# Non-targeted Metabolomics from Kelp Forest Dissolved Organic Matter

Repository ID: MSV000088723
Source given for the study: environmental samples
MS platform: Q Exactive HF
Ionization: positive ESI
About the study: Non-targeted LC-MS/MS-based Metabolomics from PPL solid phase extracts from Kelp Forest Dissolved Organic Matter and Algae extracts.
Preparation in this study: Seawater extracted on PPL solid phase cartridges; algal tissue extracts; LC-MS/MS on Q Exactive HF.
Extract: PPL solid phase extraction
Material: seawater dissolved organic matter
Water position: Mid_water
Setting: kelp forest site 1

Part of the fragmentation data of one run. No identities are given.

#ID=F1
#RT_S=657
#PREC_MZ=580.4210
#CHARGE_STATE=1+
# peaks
74.0971 -- 100
57.0706 -- 11
217.1842 -- 11

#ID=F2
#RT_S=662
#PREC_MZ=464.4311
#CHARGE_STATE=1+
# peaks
74.0970 -- 100
217.1602 -- 12
57.0706 -- 10

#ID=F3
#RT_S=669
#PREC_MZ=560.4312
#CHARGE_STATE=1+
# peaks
74.0970 -- 100
217.0456 -- 14
57.0706 -- 10
303.3178 -- 5

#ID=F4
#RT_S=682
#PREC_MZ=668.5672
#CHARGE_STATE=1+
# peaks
74.0971 -- 100
217.1193 -- 28
57.0706 -- 12
303.3432 -- 7
82.9884 -- 5
63.0235 -- 5

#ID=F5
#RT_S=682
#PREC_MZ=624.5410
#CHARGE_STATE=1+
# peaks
74.0970 -- 100
185.1544 -- 12
303.3333 -- 12
57.0706 -- 10
417.0477 -- 4
63.9000 -- 4

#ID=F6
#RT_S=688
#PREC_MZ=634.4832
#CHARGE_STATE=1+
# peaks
74.0970 -- 100
218.1017 -- 18
57.0706 -- 12
303.3190 -- 6
449.2631 -- 5
602.2468 -- 5
501.2207 -- 4

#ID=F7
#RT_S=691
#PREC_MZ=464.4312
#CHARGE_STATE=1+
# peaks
74.0971 -- 100
217.0460 -- 27
57.0707 -- 12
303.3418 -- 5
183.0489 -- 4

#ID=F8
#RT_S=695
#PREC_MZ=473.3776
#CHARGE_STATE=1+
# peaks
74.0970 -- 100
458.1274 -- 14
443.1028 -- 9

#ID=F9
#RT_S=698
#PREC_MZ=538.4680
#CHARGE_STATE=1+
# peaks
74.0970 -- 100
57.0706 -- 12
303.3243 -- 7
77.0657 -- 4

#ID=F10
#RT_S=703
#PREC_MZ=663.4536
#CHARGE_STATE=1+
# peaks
495.2659 -- 100
439.2034 -- 60
383.1407 -- 48
551.3284 -- 39
327.0777 -- 37
57.0706 -- 19
217.1448 -- 16
607.3885 -- 8
663.4575 -- 7
74.0969 -- 5

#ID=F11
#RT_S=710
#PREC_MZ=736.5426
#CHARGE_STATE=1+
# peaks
74.0970 -- 100
57.0706 -- 12
495.2654 -- 10
439.2043 -- 6
551.3295 -- 5

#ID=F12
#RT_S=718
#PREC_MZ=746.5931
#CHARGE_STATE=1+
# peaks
746.5927 -- 100
74.0971 -- 13
158.1169 -- 12
58.0659 -- 11
91.0549 -- 8
79.0546 -- 8
95.0858 -- 8
81.0704 -- 6
678.5977 -- 6
470.3858 -- 6

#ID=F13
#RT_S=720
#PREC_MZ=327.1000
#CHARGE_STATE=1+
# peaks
327.1005 -- 100
218.0749 -- 23
90.9773 -- 15
192.1378 -- 6
303.3439 -- 6
88.9520 -- 5
88.1147 -- 5

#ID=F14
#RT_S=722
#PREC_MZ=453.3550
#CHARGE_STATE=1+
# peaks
453.3549 -- 100
385.1784 -- 15
74.0969 -- 11
303.3281 -- 7
145.0579 -- 6
326.2542 -- 6

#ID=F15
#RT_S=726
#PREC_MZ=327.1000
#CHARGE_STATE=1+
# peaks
327.0998 -- 100
90.9771 -- 16
195.0718 -- 6
192.1376 -- 5
50.0537 -- 5
130.9202 -- 4

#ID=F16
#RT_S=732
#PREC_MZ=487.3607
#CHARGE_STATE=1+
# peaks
487.3619 -- 100
74.0970 -- 21
303.3147 -- 5
230.8960 -- 4
137.0060 -- 4
62.0283 -- 4

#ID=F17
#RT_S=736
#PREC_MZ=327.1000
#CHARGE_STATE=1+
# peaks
327.1006 -- 100
90.9769 -- 23
217.0197 -- 6
163.8393 -- 5

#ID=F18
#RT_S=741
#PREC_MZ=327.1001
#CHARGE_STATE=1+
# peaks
327.1000 -- 100
90.9772 -- 21
99.9942 -- 6

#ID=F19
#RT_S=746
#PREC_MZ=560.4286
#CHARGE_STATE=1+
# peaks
560.4286 -- 100
216.8618 -- 14
320.2189 -- 11
334.2349 -- 9
216.8359 -- 7
303.3154 -- 6
74.0967 -- 4
324.9947 -- 3
180.0326 -- 3
295.0002 -- 3

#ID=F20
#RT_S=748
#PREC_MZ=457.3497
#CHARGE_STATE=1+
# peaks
457.3522 -- 100
74.0970 -- 12
370.1253 -- 6
76.9851 -- 6

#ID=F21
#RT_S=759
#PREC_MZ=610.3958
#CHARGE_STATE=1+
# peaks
457.3496 -- 100
74.0969 -- 8
282.2787 -- 6
538.8080 -- 6
213.2430 -- 6
267.2357 -- 5
332.6941 -- 5
96.9068 -- 5
91.0323 -- 5
306.2130 -- 4

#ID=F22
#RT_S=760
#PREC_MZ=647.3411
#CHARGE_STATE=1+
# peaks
647.3411 -- 100
217.1362 -- 19
527.3915 -- 16
303.3454 -- 4
63.9946 -- 3
71.9251 -- 3
200.2203 -- 3
133.8884 -- 3

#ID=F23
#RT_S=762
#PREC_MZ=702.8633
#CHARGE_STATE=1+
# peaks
226.9515 -- 100
158.9642 -- 54
90.9770 -- 51
362.9250 -- 8
74.0971 -- 8
303.3178 -- 6
346.0285 -- 6
434.1110 -- 5
97.1112 -- 5
624.9427 -- 5

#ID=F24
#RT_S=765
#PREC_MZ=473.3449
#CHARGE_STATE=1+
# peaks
473.3449 -- 100
303.3167 -- 11
74.0967 -- 8
59.0099 -- 6
170.1110 -- 6
331.1119 -- 6
161.9508 -- 6

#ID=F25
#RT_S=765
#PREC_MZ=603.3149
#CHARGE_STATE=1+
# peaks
603.3163 -- 100
303.3358 -- 17
483.3664 -- 13
152.0365 -- 6

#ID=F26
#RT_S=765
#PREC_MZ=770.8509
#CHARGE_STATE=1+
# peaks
226.9516 -- 100
90.9771 -- 49
158.9639 -- 43
303.3188 -- 11
362.9259 -- 9
294.9374 -- 6
519.0526 -- 6
313.6988 -- 6
83.9794 -- 6
91.9525 -- 5

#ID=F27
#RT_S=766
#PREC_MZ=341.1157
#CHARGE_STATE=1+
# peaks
341.1164 -- 100
217.0097 -- 21
303.3376 -- 6

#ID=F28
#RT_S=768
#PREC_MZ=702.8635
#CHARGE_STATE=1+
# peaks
226.9514 -- 100
90.9771 -- 63
158.9642 -- 58
218.1787 -- 21
74.0971 -- 5
89.0598 -- 5
303.3270 -- 5
58.9067 -- 5
172.0344 -- 4
338.6888 -- 4

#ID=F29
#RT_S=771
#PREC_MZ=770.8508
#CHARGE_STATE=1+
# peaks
226.9515 -- 100
90.9772 -- 63
158.9641 -- 49
362.9269 -- 10
294.9377 -- 8
699.1349 -- 6
74.0968 -- 6
684.0583 -- 5

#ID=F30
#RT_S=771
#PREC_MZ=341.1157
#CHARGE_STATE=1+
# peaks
341.1154 -- 100
217.2173 -- 18
217.2431 -- 5
303.3385 -- 4
125.0156 -- 3

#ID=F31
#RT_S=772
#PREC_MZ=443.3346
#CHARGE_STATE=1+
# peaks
443.3359 -- 100
74.0971 -- 12
216.9095 -- 11
216.8824 -- 11
303.3212 -- 6
117.0000 -- 4
90.0522 -- 3
240.1414 -- 3
195.8806 -- 3

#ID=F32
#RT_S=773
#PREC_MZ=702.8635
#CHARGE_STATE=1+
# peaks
226.9516 -- 100
90.9772 -- 66
158.9641 -- 54
216.8439 -- 20
303.3269 -- 9
362.9265 -- 5
481.9406 -- 4

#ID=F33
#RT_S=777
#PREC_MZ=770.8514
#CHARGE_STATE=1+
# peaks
226.9516 -- 100
90.9772 -- 60
158.9642 -- 57
362.9268 -- 10
303.3251 -- 7
226.9267 -- 5
74.0966 -- 5

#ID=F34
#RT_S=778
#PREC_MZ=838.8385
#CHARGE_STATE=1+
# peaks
226.9513 -- 100
158.9641 -- 50
90.9771 -- 41
362.9259 -- 14
430.9110 -- 8

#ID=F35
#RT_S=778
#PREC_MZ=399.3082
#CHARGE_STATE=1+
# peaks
399.3102 -- 100
216.8155 -- 30
303.3295 -- 10
216.7901 -- 7
331.0292 -- 5
121.0341 -- 5
223.1144 -- 4
151.1169 -- 4
154.1202 -- 4

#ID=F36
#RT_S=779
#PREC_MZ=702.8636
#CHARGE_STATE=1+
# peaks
226.9514 -- 100
90.9772 -- 72
158.9642 -- 60
362.9274 -- 7
74.0970 -- 5
425.3938 -- 4

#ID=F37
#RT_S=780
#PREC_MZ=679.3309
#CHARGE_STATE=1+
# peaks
679.3301 -- 100
559.3825 -- 28
217.8011 -- 23
607.8912 -- 4
89.0817 -- 4

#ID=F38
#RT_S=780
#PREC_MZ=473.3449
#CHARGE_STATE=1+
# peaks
473.3468 -- 100
217.0740 -- 38
303.3278 -- 13
74.0968 -- 12
181.2188 -- 6
274.7513 -- 6

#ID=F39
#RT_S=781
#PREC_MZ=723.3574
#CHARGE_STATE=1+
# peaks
723.3564 -- 100
216.9323 -- 32
603.4063 -- 21
303.3258 -- 11
216.9582 -- 10
231.0236 -- 6
187.8263 -- 5
275.1438 -- 5

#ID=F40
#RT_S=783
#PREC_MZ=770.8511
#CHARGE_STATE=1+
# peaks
226.9516 -- 100
90.9772 -- 61
158.9641 -- 58
362.9270 -- 7
614.8984 -- 4

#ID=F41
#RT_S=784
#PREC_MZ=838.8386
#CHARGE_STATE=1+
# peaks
226.9515 -- 100
158.9642 -- 58
90.9772 -- 48
362.9256 -- 20
218.2778 -- 9
303.3220 -- 8
430.9109 -- 8
74.0969 -- 7
63.0746 -- 6
334.1776 -- 5

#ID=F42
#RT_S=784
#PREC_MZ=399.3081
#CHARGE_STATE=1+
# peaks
399.3095 -- 100
217.0138 -- 17
216.9881 -- 8
303.3149 -- 6
193.8413 -- 5
163.1104 -- 4
328.1601 -- 4
105.0477 -- 4
55.9004 -- 4

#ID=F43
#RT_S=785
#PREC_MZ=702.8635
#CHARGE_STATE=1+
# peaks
226.9516 -- 100
90.9771 -- 79
158.9640 -- 68

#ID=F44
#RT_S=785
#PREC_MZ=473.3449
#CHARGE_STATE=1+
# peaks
473.3466 -- 100
74.0973 -- 11
157.1017 -- 7

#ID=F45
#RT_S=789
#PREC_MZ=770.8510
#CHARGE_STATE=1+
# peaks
226.9515 -- 100
90.9771 -- 57
158.9643 -- 50
362.9251 -- 10
294.9398 -- 4

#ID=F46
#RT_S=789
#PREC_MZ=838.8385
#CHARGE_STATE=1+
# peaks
226.9512 -- 100
158.9639 -- 45
90.9771 -- 42
362.9267 -- 21
74.0971 -- 7
105.1203 -- 5
229.7790 -- 4

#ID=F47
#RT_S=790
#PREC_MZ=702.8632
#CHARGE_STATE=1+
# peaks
226.9516 -- 100
90.9771 -- 71
158.9641 -- 60
362.9255 -- 5

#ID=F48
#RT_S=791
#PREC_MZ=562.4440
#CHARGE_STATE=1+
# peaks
562.4484 -- 100
217.2218 -- 22
334.2355 -- 13
303.3234 -- 11
74.0971 -- 5
432.2295 -- 5
388.6646 -- 5
137.0177 -- 4
84.8906 -- 4

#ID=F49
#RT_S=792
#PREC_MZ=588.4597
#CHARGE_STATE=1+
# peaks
588.4594 -- 100
348.2506 -- 17
217.0051 -- 11
303.3283 -- 3
74.0970 -- 2
399.4297 -- 2
338.8903 -- 1

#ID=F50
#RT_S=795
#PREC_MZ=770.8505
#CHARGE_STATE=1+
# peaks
226.9516 -- 100
158.9640 -- 63
90.9771 -- 54
362.9262 -- 10
294.9397 -- 5
502.4423 -- 5

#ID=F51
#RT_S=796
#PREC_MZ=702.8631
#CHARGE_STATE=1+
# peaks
226.9514 -- 100
90.9771 -- 77
158.9642 -- 72
303.3176 -- 7
362.9277 -- 6

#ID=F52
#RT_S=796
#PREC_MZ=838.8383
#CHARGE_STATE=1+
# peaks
226.9515 -- 100
158.9641 -- 49
90.9771 -- 46
362.9265 -- 16
219.1447 -- 13
219.1192 -- 8
294.9391 -- 6
74.0970 -- 5
342.1537 -- 5
539.1545 -- 4

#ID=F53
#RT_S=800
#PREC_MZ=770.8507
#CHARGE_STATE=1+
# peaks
226.9516 -- 100
90.9771 -- 61
158.9642 -- 50
362.9264 -- 8
294.9396 -- 5

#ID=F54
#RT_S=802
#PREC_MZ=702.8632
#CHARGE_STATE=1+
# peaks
226.9515 -- 100
90.9771 -- 71
158.9641 -- 66
217.2112 -- 9
217.2378 -- 9
362.9265 -- 5

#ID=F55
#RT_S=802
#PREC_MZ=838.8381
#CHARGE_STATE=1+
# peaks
226.9517 -- 100
90.9770 -- 62
158.9641 -- 48
362.9275 -- 19
74.0972 -- 7
294.9410 -- 6
233.0394 -- 5
136.9122 -- 5
107.1016 -- 5

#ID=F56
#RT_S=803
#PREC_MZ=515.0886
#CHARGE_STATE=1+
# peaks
311.1263 -- 100
142.9384 -- 22
90.9773 -- 11
379.1147 -- 8
487.2478 -- 7
352.1532 -- 6

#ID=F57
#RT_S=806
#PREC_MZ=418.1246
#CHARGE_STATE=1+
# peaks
311.1266 -- 100
142.9386 -- 57
62.9824 -- 27
218.8703 -- 19
129.9875 -- 16
74.0970 -- 9
218.8934 -- 9
303.3234 -- 6
351.1198 -- 6
310.9270 -- 6

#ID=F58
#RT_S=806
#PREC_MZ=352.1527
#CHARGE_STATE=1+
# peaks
311.1263 -- 100
142.9387 -- 92
352.1538 -- 8
303.3152 -- 6
311.0857 -- 5

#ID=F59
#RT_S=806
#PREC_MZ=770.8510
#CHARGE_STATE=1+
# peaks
226.9518 -- 100
158.9643 -- 63
90.9771 -- 63
74.0970 -- 9
303.3351 -- 8
362.9251 -- 7
92.0380 -- 5

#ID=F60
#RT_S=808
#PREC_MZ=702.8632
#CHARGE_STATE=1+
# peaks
226.9514 -- 100
90.9771 -- 76
158.9642 -- 67
74.0970 -- 7
303.3080 -- 6
303.3452 -- 6
